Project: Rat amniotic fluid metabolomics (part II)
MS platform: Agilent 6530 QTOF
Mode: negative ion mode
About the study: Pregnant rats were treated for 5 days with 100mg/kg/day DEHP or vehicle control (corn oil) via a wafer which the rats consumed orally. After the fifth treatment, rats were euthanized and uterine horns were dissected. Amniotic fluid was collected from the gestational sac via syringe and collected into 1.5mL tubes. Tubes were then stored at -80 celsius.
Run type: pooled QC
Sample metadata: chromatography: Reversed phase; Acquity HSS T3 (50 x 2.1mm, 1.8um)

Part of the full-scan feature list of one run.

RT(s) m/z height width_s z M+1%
258 281.102 1.3e4 5 1 13
258 187.014 8.3e3 8 1 9
258 259.013 5.7e3 7 1 14
263 153.019 8.4e3 7 1 9
268 332.059 1.3e4 5 1 17
272 966.001 2.1e4 5 - -
272 119.036 1.6e4 6 1 7
272 955.972 7.9e3 6 1 21
274 259.130 2.3e4 11 1 15
281 187.014 1.1e4 13 - -
282 129.056 4.7e5 6 1 7
282 281.101 3.1e4 5 1 12
282 259.013 8.3e3 12 1 12
282 197.043 2.9e4 12 1 10
286 178.051 8.1e3 8 1 20
298 232.119 8.8e3 8 - -
301 293.114 1.5e4 11 1 17
315 194.996 1.1e4 11 - -
317 297.064 1.8e4 8 1 17
317 266.995 6.3e3 8 1 11
317 137.037 2.4e4 8 1 9
318 205.025 2.0e4 9 1 11
322 187.007 1.0e4 6 1 12
329 131.071 5.1e3 8 - -
330 212.979 9.1e4 7 1 5
330 168.989 6.4e4 7 1 4
338 411.127 8.7e3 5 1 20
367 131.071 1.5e4 9 1 7
376 243.081 1.3e4 7 1 12
380 131.071 1.4e4 9 1 8
381 361.129 1.3e4 6 1 20
387 249.088 7.2e3 7 1 16
396 345.134 1.3e4 8 1 23
397 119.036 1.2e4 3 1 8
421 165.055 1.1e4 8 - -
428 172.097 6.5e3 6 1 12
444 345.135 5.4e4 6 1 21
445 413.122 5.6e3 6 1 27
448 165.032 5.2e3 10 1 11
458 145.043 8.3e3 5 1 11
459 242.943 5.4e3 224 - -
461 206.082 8.0e3 6 1 23
467 174.956 2.0e4 291 - -
478 112.986 2.1e4 292 - -
489 201.023 9.5e4 9 1 10
492 137.024 1.9e4 12 1 8
493 202.108 6.7e3 7 1 15
508 403.093 1.3e4 10 1 23
509 414.125 1.2e4 9 1 19
510 381.111 1.1e5 6 1 21
510 816.141 5.4e3 4 1 47
510 391.139 5.2e3 6 1 23
511 345.135 1.4e6 6 1 21
511 691.277 1.4e6 4 1 44
511 713.259 1.9e5 5 1 42
511 239.144 5.9e3 6 1 16
511 775.228 1.0e4 6 - -
513 413.122 5.7e4 9 - -
513 475.092 1.4e4 9 - -
513 781.242 8.1e3 9 1 45
514 481.109 9.7e3 6 - -
523 236.092 7.5e3 6 1 15
535 405.108 7.4e3 4 1 20
535 347.150 1.8e5 5 1 20
535 415.138 2.3e4 5 1 20
535 383.126 1.7e4 5 1 23
535 695.307 9.3e3 3 1 43
535 483.125 5.6e3 5 1 23
535 477.108 5.5e3 5 1 25
556 297.098 2.2e4 5 1 16
599 487.306 7.3e3 6 1 31
646 187.097 1.1e4 5 1 11
702 253.050 5.8e3 5 1 20
714 359.125 8.3e3 4 1 23
854 379.168 5.4e3 4 1 23
872 421.187 5.9e4 5 1 25
872 411.158 5.0e4 5 1 23
872 251.093 5.9e3 6 1 13
873 293.139 7.6e3 5 1 22
894 253.144 1.1e4 12 1 15
906 221.118 6.6e3 6 1 14
909 193.087 7.1e3 8 1 13
921 277.145 7.3e3 4 1 18
927 391.213 9.7e3 5 1 25
928 381.184 8.9e3 5 1 24
939 313.119 6.3e3 5 - -
942 514.284 8.2e3 13 1 30
948 159.102 4.2e4 5 1 9
948 307.118 2.5e4 5 1 18
948 329.101 6.7e3 5 1 19
951 242.176 1.7e4 5 1 17
969 272.186 6.3e3 6 1 17
970 294.184 9.6e3 6 1 16
1039 309.171 1.5e4 5 1 19
1045 293.176 2.0e4 5 1 18
1058 349.239 9.2e3 4 1 26
1061 293.176 1.6e4 5 1 19
1064 966.001 2.0e4 3 1 21
1064 119.036 1.2e4 3 1 10
1073 541.339 1.1e4 4 1 33
1073 531.310 5.7e3 4 1 30
1093 541.339 5.1e3 4 1 34
1098 660.168 9.5e3 6 1 44
1104 224.062 9.1e3 484 - -
1107 267.114 1.3e4 10 1 19
1110 514.284 1.1e4 12 1 30
1131 349.236 6.4e3 5 1 28
1136 541.339 2.3e4 5 1 38
1136 531.310 1.0e4 5 1 38
1150 164.927 5.4e3 808 - -
1173 525.344 9.8e4 4 1 30
1173 515.315 3.2e4 5 1 31
1183 233.154 1.1e4 6 1 20
1190 277.181 1.3e4 5 1 20
1194 525.344 6.1e5 5 1 31
1194 515.315 1.2e5 5 1 29
1194 995.660 3.1e4 4 1 62
1204 375.182 1.6e4 4 1 23
1206 277.145 8.9e3 5 1 17
1224 242.943 7.0e3 809 - -
1237 174.956 2.4e4 810 - -
1279 512.299 8.8e3 4 1 27
1282 271.228 1.5e4 5 1 17
1285 265.148 1.4e4 21 1 18
1294 512.300 6.8e4 3 1 26
1294 502.271 9.4e3 4 1 27
1294 580.287 6.2e3 3 1 26
1297 271.227 8.4e3 4 1 18
1299 538.314 1.6e4 4 1 28
1306 586.315 1.4e4 4 1 31
1306 199.170 5.1e3 4 - -
1307 562.315 2.2e4 3 1 33
1307 378.247 1.1e4 5 - -
1309 297.153 1.6e4 25 1 20
1310 538.316 1.1e5 8 1 28
1310 528.286 1.6e4 7 1 26
1310 606.303 8.6e3 8 1 30
1311 378.256 5.5e3 3 - -
1312 450.263 9.0e3 4 1 28
1317 564.331 6.5e4 3 1 30
1317 554.302 9.6e3 3 1 29
1317 632.319 5.7e3 3 1 36
1318 588.331 1.5e5 3 1 31
1318 578.301 2.0e4 3 1 28
1318 526.314 1.3e4 3 1 25
1318 656.318 1.1e4 4 1 37
1318 476.277 7.7e3 3 - -
1319 612.330 1.7e4 3 1 33
1320 500.279 5.3e4 3 1 26
1320 524.278 5.2e4 3 1 31
1321 134.893 6.5e3 59 - -
1322 297.243 2.2e4 8 1 18
1324 632.319 1.1e4 3 1 36
1325 564.332 2.2e5 4 1 29
1325 554.302 2.3e4 4 1 29
1325 656.319 1.9e4 4 1 33
1325 588.332 4.9e5 4 1 30
1325 612.331 5.0e4 4 1 34
1325 578.302 4.3e4 4 1 30
1325 674.277 8.0e3 4 1 45
1325 660.261 6.8e3 5 1 46
1325 718.287 6.2e3 5 1 44
1326 387.218 5.4e3 3 1 29
1326 476.279 2.8e4 3 1 27
1326 249.186 7.0e3 4 - -
1327 500.280 2.0e5 3 1 28
1327 524.279 2.0e5 3 1 29
1327 299.259 5.6e4 7 1 19
1327 568.266 8.6e3 3 1 26
1327 592.266 8.0e3 4 1 32
1328 540.332 1.1e5 3 1 28
1328 367.231 7.9e4 3 1 24
1328 530.303 1.4e4 3 1 27
1328 608.318 6.4e3 3 1 36
1329 452.278 1.1e4 3 1 20
1330 381.252 9.4e3 3 1 27
1331 116.928 2.4e4 147 - -
1332 174.955 1.7e4 8 1 6
1333 242.943 5.7e3 7 - -
1334 614.344 6.8e3 3 1 41
1335 598.291 5.7e3 5 - -
1335 540.332 6.5e5 4 1 28
1335 530.303 6.4e4 4 1 27
1335 608.320 2.9e4 4 1 28
1335 626.277 1.2e4 4 1 43
1335 526.295 9.9e3 3 - -
1335 670.290 9.8e3 4 1 34
1335 612.263 9.6e3 4 1 40
1335 173.926 8.1e3 7 - -
1335 129.936 7.1e3 13 - -
1335 676.306 6.5e3 5 1 32
1335 480.309 6.0e3 4 1 39
1336 271.228 9.2e3 3 1 17
1336 400.214 5.6e3 3 1 29
1336 452.279 4.7e4 3 1 22
1336 947.610 8.2e3 3 1 51
1337 566.347 3.1e4 3 1 29
1337 478.294 9.5e3 3 1 28
1338 502.293 6.4e3 3 1 33
1340 614.345 1.5e4 3 1 32
